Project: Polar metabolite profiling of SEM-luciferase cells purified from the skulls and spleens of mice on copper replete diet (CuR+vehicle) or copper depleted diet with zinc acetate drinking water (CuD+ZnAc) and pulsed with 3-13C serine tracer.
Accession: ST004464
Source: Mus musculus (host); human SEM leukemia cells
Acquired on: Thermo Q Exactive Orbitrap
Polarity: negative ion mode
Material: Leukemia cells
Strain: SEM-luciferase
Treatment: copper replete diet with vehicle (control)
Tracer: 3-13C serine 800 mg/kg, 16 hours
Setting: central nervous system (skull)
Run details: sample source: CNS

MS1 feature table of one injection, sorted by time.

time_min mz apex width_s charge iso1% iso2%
6.47 88.012 1.8e5 13 - - -
6.49 257.031 7.6e5 21 - - -
6.49 222.099 4.5e5 20 - - -
6.49 198.005 2.8e5 8 - - -
6.49 153.992 2.6e5 22 - - -
6.49 459.060 2.5e5 16 - - -
6.49 423.041 2.2e5 7 - - -
6.49 201.114 1.5e5 6 - - -
6.51 131.035 8.6e5 29 - - -
6.51 194.992 6.1e5 44 - - -
6.51 146.083 4.2e5 30 - - -
6.51 197.996 4.1e5 16 - - -
6.51 229.036 4.0e5 47 - - -
6.51 219.969 3.4e5 32 - - -
6.51 222.983 3.3e5 28 - - -
6.51 821.578 3.0e5 33 - - -
6.51 297.245 3.0e5 24 - - -
6.51 101.036 3.0e5 15 - - -
6.51 405.031 2.4e5 22 - - -
6.51 215.057 2.0e5 10 - - -
6.51 791.946 1.9e5 6 - - -
6.53 408.061 8.0e5 6 - - -
6.53 172.958 7.1e5 23 - - -
6.53 331.049 6.8e5 22 - - -
6.53 408.048 6.4e5 11 - - -
6.53 244.008 4.7e5 17 - - -
6.53 405.050 4.7e5 38 - - -
6.53 325.999 4.2e5 20 - - -
6.53 207.013 4.0e5 63 - - -
6.53 163.077 4.0e5 55 - - -
6.53 451.092 3.4e5 15 - - -
6.53 191.057 3.4e5 7 - - -
6.53 425.059 3.3e5 15 - - -
6.53 199.010 3.2e5 13 - - -
6.53 257.971 2.7e5 10 - - -
6.53 159.067 2.5e5 20 - - -
6.53 334.999 2.2e5 16 - - -
6.53 330.053 2.1e5 17 - - -
6.53 212.018 1.9e5 11 - - -
6.53 474.088 1.7e5 9 - - -
6.55 130.015 3.4e6 49 - - -
6.55 251.078 3.9e5 48 - - -
6.55 294.180 3.7e5 64 - - -
6.55 382.064 3.2e5 24 - - -
6.57 291.009 8.1e5 15 - - -
6.57 249.062 7.9e5 31 - - -
6.57 265.149 4.3e5 58 - - -
6.57 343.030 2.3e5 16 - - -
6.58 297.884 1.7e6 43 - - -
6.58 123.902 1.4e6 60 - - -
6.58 205.160 1.1e6 59 - - -
6.58 405.086 6.3e5 43 - - -
6.58 391.090 4.1e5 36 - - -
6.58 608.976 2.3e5 7 - - -
6.58 191.011 2.2e5 21 - - -
6.60 383.116 2.2e6 17 1 24 -
6.60 227.202 5.8e5 52 - - -
6.60 331.068 5.3e5 25 - - -
6.60 165.020 5.0e5 68 - - -
6.60 846.593 4.2e5 53 - - -
6.60 367.008 3.5e5 29 - - -
6.60 236.106 3.3e5 14 - - -
6.60 206.164 3.2e5 21 - - -
6.60 151.997 3.0e5 18 - - -
6.60 289.058 2.6e5 10 - - -
6.60 251.998 2.1e5 9 - - -
6.60 228.161 1.8e5 9 - - -
6.62 820.576 5.5e5 46 - - -
6.62 183.013 4.3e5 72 - - -
6.62 327.192 2.3e5 13 - - -
6.62 503.197 2.3e5 15 - - -
6.64 152.981 8.8e5 38 - - -
6.64 153.991 2.4e5 15 - - -
6.64 377.074 2.4e5 13 - - -
6.66 295.886 2.1e6 54 - - -
6.66 72.993 2.0e6 77 - - -
6.66 111.020 2.0e6 16 - - -
6.66 173.094 5.9e5 15 - - -
6.66 122.025 5.1e5 63 - - -
6.66 175.062 4.7e5 14 - - -
6.66 96.978 4.4e5 49 - - -
6.66 578.933 3.3e5 14 - - -
6.66 135.971 3.2e5 58 - - -
6.66 132.057 2.9e5 16 - - -
6.66 389.074 2.8e5 9 - - -
6.66 143.072 2.7e5 20 - - -
6.66 122.968 2.6e5 18 - - -
6.68 379.071 1.0e6 14 - - -
6.68 100.986 9.9e5 58 - - -
6.68 361.079 7.3e5 31 - - -
6.68 226.182 3.9e5 55 - - -
6.68 366.972 3.2e5 36 - - -
6.68 202.044 3.2e5 14 - - -
6.68 198.005 2.2e5 13 - - -
6.70 248.974 3.1e6 144 - - -
6.70 98.025 4.0e5 83 - - -
6.70 229.997 3.9e5 24 - - -
6.70 84.009 3.1e5 52 - - -
6.70 245.115 2.7e5 10 - - -
6.70 183.000 2.5e5 16 - - -
6.72 359.050 1.8e6 12 1 15 -
6.72 336.328 1.5e6 55 - - -
6.72 242.177 1.1e6 68 - - -
6.72 253.094 8.0e5 16 - - -
6.72 164.039 4.6e5 13 - - -
6.72 213.002 4.4e5 33 - - -
6.72 377.059 4.3e5 12 - - -
6.72 299.881 4.0e5 53 - - -
6.74 173.082 7.9e5 20 - - -
6.74 168.019 4.2e5 14 - - -
6.74 80.012 4.1e5 54 - - -
6.74 136.994 3.3e5 33 - - -
6.74 378.074 3.0e5 10 - - -
6.74 148.044 2.4e5 7 - - -
6.74 383.102 2.4e5 8 - - -
6.74 154.004 1.9e5 16 - - -
6.76 283.265 2.6e6 64 - - -
6.76 135.945 1.6e6 64 - - -
6.76 312.173 1.5e6 67 - - -
6.76 395.065 9.8e5 10 - - -
6.76 433.081 8.9e5 12 - - -
6.76 170.010 5.6e5 87 - - -
6.76 163.062 4.9e5 61 - - -
6.76 350.079 3.7e5 6 - - -
6.76 397.081 2.9e5 10 - - -
6.78 351.075 1.4e6 12 - - -
6.78 221.083 7.3e5 61 - - -
6.78 362.055 5.3e5 39 - - -
6.78 125.900 4.8e5 32 - - -
6.78 562.996 4.2e5 12 - - -
6.78 166.015 3.6e5 68 - - -
6.78 267.073 3.5e5 13 - - -
6.78 124.994 3.3e5 38 - - -
6.78 382.552 3.3e5 17 - - -
6.80 362.043 1.7e6 22 - - -
6.80 258.024 1.1e6 17 - - -
6.80 323.080 8.8e5 22 - - -
6.80 366.074 7.9e5 20 - - -
6.80 162.041 6.4e5 44 - - -
6.80 277.038 6.3e5 25 - - -
6.80 383.065 3.8e5 33 - - -
6.80 455.082 3.6e5 17 - - -
6.80 160.026 2.7e5 23 - - -
6.80 849.612 2.0e5 13 - - -
6.81 403.557 3.2e6 20 2 40 -
6.81 367.070 2.5e6 21 1 14 -
6.81 381.050 2.2e6 26 - - -
6.81 365.055 1.7e6 28 - - -
6.81 369.086 5.3e5 17 - - -
6.81 98.490 3.6e5 35 - - -
6.81 108.004 2.7e5 49 - - -
6.83 808.125 1.3e6 21 1 42 -
6.83 349.015 1.2e6 21 - - -
6.83 331.055 9.6e5 10 - - -
6.83 281.249 5.5e5 21 - - -
6.83 364.058 4.9e5 15 - - -
6.83 185.007 4.9e5 18 - - -
6.83 390.050 4.6e5 32 - - -
6.83 125.007 3.6e5 38 - - -
6.83 341.197 3.4e5 58 - - -
6.83 485.020 3.1e5 14 - - -
6.83 347.044 2.8e5 9 - - -
6.83 160.062 2.3e5 9 - - -
6.85 336.063 2.1e6 23 - - -
6.85 80.965 1.9e6 37 - - -
6.85 272.023 9.7e5 20 - - -
6.85 413.074 9.3e5 14 - - -
6.85 229.959 8.5e5 23 - - -
6.85 141.020 8.1e5 16 - - -
6.85 184.962 6.5e5 21 - - -
6.85 199.991 6.3e5 55 - - -
6.85 353.037 5.9e5 23 - - -
6.85 359.025 4.6e5 22 - - -
6.85 124.994 3.5e5 22 - - -
6.85 334.059 3.2e5 16 - - -
6.85 435.056 3.1e5 12 - - -
6.85 117.075 2.8e5 9 - - -
6.85 325.042 2.4e5 12 - - -
6.87 101.025 3.6e6 16 - - -
6.87 293.177 1.6e6 62 - - -
6.87 267.026 1.5e6 21 - - -
6.87 254.698 1.4e6 20 3 48 -
6.87 104.007 1.0e6 22 - - -
6.87 116.983 8.6e5 36 - - -
6.87 369.015 7.0e5 15 - - -
6.87 167.045 5.8e5 16 - - -
6.87 293.069 4.0e5 23 - - -
6.87 126.969 2.7e5 13 - - -
6.87 322.084 2.5e5 8 - - -
6.89 327.058 4.0e6 32 1 14 -
6.89 339.075 3.2e6 23 1 14 -
6.89 134.048 1.2e6 121 - - -
6.89 491.095 9.9e5 14 - - -
6.89 437.072 9.3e5 22 - - -
6.89 356.057 8.5e5 23 - - -
6.89 138.969 8.2e5 17 - - -
6.89 403.030 6.5e5 15 - - -
6.89 197.978 6.0e5 67 - - -
6.89 315.034 5.4e5 23 - - -
6.89 299.063 5.3e5 16 - - -
